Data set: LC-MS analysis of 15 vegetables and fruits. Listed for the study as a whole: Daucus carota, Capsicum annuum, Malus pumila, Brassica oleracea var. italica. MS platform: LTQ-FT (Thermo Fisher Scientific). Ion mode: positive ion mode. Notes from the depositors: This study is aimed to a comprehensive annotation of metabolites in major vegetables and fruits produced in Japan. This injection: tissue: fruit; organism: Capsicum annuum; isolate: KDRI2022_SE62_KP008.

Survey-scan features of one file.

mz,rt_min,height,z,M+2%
463.269,48.81,4.3e5,1,-
1185.521,48.85,8.7e5,1,-
775.411,48.89,5.0e5,-,-
883.293,48.89,4.3e5,1,-
1203.528,48.89,3.6e5,-,-
1495.649,48.93,4.9e5,1,32
1083.524,48.93,4.1e5,-,-
998.428,48.93,3.6e5,1,22
635.239,48.93,2.9e5,-,-
1349.588,49.13,4.9e6,1,28
737.234,49.13,2.7e6,1,10
719.223,49.13,7.4e5,1,-
921.468,49.13,7.0e5,1,16
899.288,49.13,6.8e5,1,11
411.113,49.13,6.4e5,1,-
557.171,49.13,5.2e5,1,-
395.118,49.13,4.9e5,-,-
881.277,49.13,4.9e5,1,-
591.176,49.13,4.3e5,1,-
471.170,49.13,4.0e5,1,-
271.242,49.13,3.3e5,1,-
753.229,49.13,2.6e5,1,-
763.338,49.20,4.7e6,1,11
317.211,49.20,8.0e5,1,-
780.364,49.20,6.8e5,1,12
745.327,49.20,5.2e5,1,10
299.200,49.20,4.0e5,1,-
832.432,49.31,4.3e6,1,14
932.485,49.31,9.6e5,1,15
584.379,49.31,4.2e5,-,-
823.398,49.31,3.4e5,1,-
340.157,49.31,2.9e5,-,-
1366.608,49.38,4.1e5,-,-
1101.534,49.38,3.9e5,-,-
990.024,49.38,3.1e5,2,-
1083.527,49.38,3.0e5,1,-
1210.620,49.46,5.2e6,1,25
1365.584,49.46,4.2e5,-,-
468.207,49.51,3.4e5,1,-
1117.528,49.84,8.8e5,1,21
435.128,49.84,3.5e5,1,-
908.492,49.89,8.4e5,2,-
1014.422,49.89,2.7e5,1,-
759.416,49.95,6.2e5,1,-
1187.534,49.95,5.7e5,1,25
850.353,50.00,4.4e5,1,-
1021.915,50.00,2.9e5,2,-
687.359,50.00,2.8e5,1,10
1263.589,50.05,4.2e5,1,27
921.469,50.05,2.6e5,-,-
763.338,50.09,2.7e5,1,-
915.282,50.14,5.1e5,1,-
463.269,50.14,4.2e5,1,-
753.230,50.14,4.0e5,1,-
411.113,50.19,4.0e5,1,-
891.385,50.19,3.3e5,-,-
909.397,50.24,1.8e6,1,14
747.343,50.24,9.2e5,1,-
926.424,50.24,8.4e5,1,13
591.177,50.24,8.0e5,1,6
301.216,50.24,5.4e5,1,-
319.227,50.24,4.8e5,1,-
729.334,50.24,3.1e5,1,-
912.445,50.24,2.8e5,1,-
1048.569,50.30,2.9e6,1,21
1087.193,50.30,3.7e5,-,-
1086.940,50.30,2.7e5,2,-
786.427,50.36,4.2e6,1,12
840.423,50.36,7.5e5,1,11
823.397,50.36,7.4e5,1,12
661.345,50.36,4.0e5,1,-
665.374,50.42,5.8e5,-,-
350.217,50.46,5.2e5,1,-
1203.528,50.53,5.1e5,1,-
670.380,50.57,7.4e5,1,11
797.291,50.61,4.2e6,1,11
1247.591,50.61,3.8e6,1,26
651.233,50.61,2.5e6,1,6
779.281,50.61,2.2e6,1,14
743.421,50.61,1.7e6,1,13
635.238,50.61,1.6e6,1,8
1009.345,50.61,1.6e6,1,16
617.228,50.61,1.5e6,1,9
633.223,50.61,1.4e6,1,-
489.181,50.61,9.1e5,1,-
471.170,50.61,8.3e5,1,-
1085.538,50.61,7.2e5,1,22
1229.582,50.61,5.8e5,1,30
597.363,50.61,5.7e5,1,-
1264.615,50.61,5.7e5,1,22
1067.529,50.61,5.4e5,1,22
905.473,50.61,5.4e5,1,18
1155.402,50.61,3.9e5,1,-
293.123,50.61,3.3e5,-,-
417.300,50.61,2.9e5,-,-
889.480,50.61,2.9e5,1,-
943.349,50.61,2.7e5,-,-
309.118,50.61,2.7e5,-,-
419.191,50.66,5.2e6,1,3
401.180,50.66,2.6e6,1,4
436.217,50.66,1.9e6,1,3
464.248,50.66,8.7e5,1,-
383.170,50.66,6.2e5,1,-
441.173,50.71,3.1e5,-,-
1349.591,50.75,8.6e5,1,27
1058.690,50.75,2.6e5,2,-
823.397,50.79,3.7e5,1,-
433.113,50.82,3.5e5,1,-
630.260,50.87,5.1e5,1,-
908.492,50.87,4.9e5,2,-
932.485,50.96,5.0e5,1,19
759.416,50.99,1.2e6,1,11
921.469,50.99,5.9e5,1,18
1101.532,51.02,4.7e6,1,19
1083.523,51.02,1.2e6,1,-
489.181,51.02,1.0e6,1,5
1118.558,51.02,8.7e5,1,21
939.482,51.02,4.9e5,1,21
795.275,51.02,2.9e5,1,-
955.475,51.02,2.6e5,1,-
1045.344,51.18,5.1e5,1,15
463.123,51.18,3.7e5,1,-
905.473,51.21,9.6e5,1,13
703.353,51.21,3.1e5,1,-
857.241,51.21,2.6e5,-,-
1333.595,51.26,2.3e6,1,-
978.492,51.26,7.6e5,1,15
464.248,51.26,3.1e5,-,-
1057.610,51.26,2.9e5,1,-
926.423,51.31,6.2e5,1,16
401.180,51.31,6.2e5,1,-
1075.619,51.31,5.5e5,1,27
1153.528,51.34,3.7e5,-,-
743.421,51.37,4.4e6,1,12
1350.619,51.37,1.3e6,1,30
411.113,51.37,9.0e5,1,-
591.177,51.37,6.5e5,1,-
271.242,51.37,6.1e5,-,-
417.300,51.37,5.2e5,1,-
760.448,51.37,4.5e5,1,-
293.123,51.37,3.2e5,-,-
741.405,51.37,3.1e5,1,-
451.305,51.37,2.9e5,1,-
725.412,51.37,2.6e5,1,-
597.363,51.41,1.3e6,1,9
419.191,51.41,7.0e5,1,-
889.481,51.41,3.6e5,1,-
581.369,51.41,3.1e5,1,-
867.597,51.41,2.7e5,1,-
883.292,51.44,5.2e6,1,12
737.234,51.44,4.6e6,1,9
721.240,51.44,2.7e6,1,9
703.229,51.44,1.2e6,1,9
557.171,51.44,8.6e5,1,8
719.224,51.44,7.9e5,1,-
1171.539,51.44,7.4e5,1,23
865.282,51.47,1.1e6,1,24
395.118,51.47,9.4e5,-,-
1335.602,51.47,6.6e5,1,-
847.402,51.60,3.9e6,1,16
840.424,51.60,2.9e5,-,-
624.374,51.71,3.9e6,1,8
1204.557,51.71,1.0e6,1,21
921.469,51.71,6.0e5,1,17
1169.521,51.71,5.1e5,1,-
1041.479,51.71,3.6e5,1,-
836.372,51.71,3.5e5,1,-
1007.470,51.71,3.2e5,1,21
881.279,51.71,3.0e5,1,-
1187.534,51.75,5.6e6,1,23
575.181,51.75,4.8e6,1,7
759.416,51.75,1.7e6,1,13
471.171,51.75,8.0e5,1,-
899.288,51.75,5.5e5,1,11
1025.482,51.75,4.8e5,1,26
617.229,51.75,4.0e5,1,-
857.241,51.75,3.1e5,1,-
633.223,51.75,2.8e5,1,-
463.269,51.79,1.0e6,1,5
1169.526,51.79,4.7e5,1,-
873.375,51.79,4.1e5,1,17
1016.518,51.79,3.2e5,2,-
693.311,51.79,3.2e5,1,-
711.323,51.79,2.9e5,1,-
852.429,51.85,8.5e5,1,17
630.260,52.07,1.8e6,1,8
891.385,52.13,4.5e5,1,16
1059.511,52.17,1.1e6,2,-
1203.522,52.17,2.9e5,-,-
324.129,52.30,6.0e5,1,-
969.452,52.34,5.1e5,1,16
649.219,52.34,4.2e5,1,-
986.482,52.34,4.0e5,1,14
838.388,52.34,2.8e5,1,18
468.207,52.38,8.0e5,1,5
667.229,52.38,6.0e5,1,-
487.166,52.38,3.5e5,1,-
848.443,52.41,3.1e5,1,-
935.487,52.59,8.5e5,2,-
721.240,52.59,4.2e5,1,-
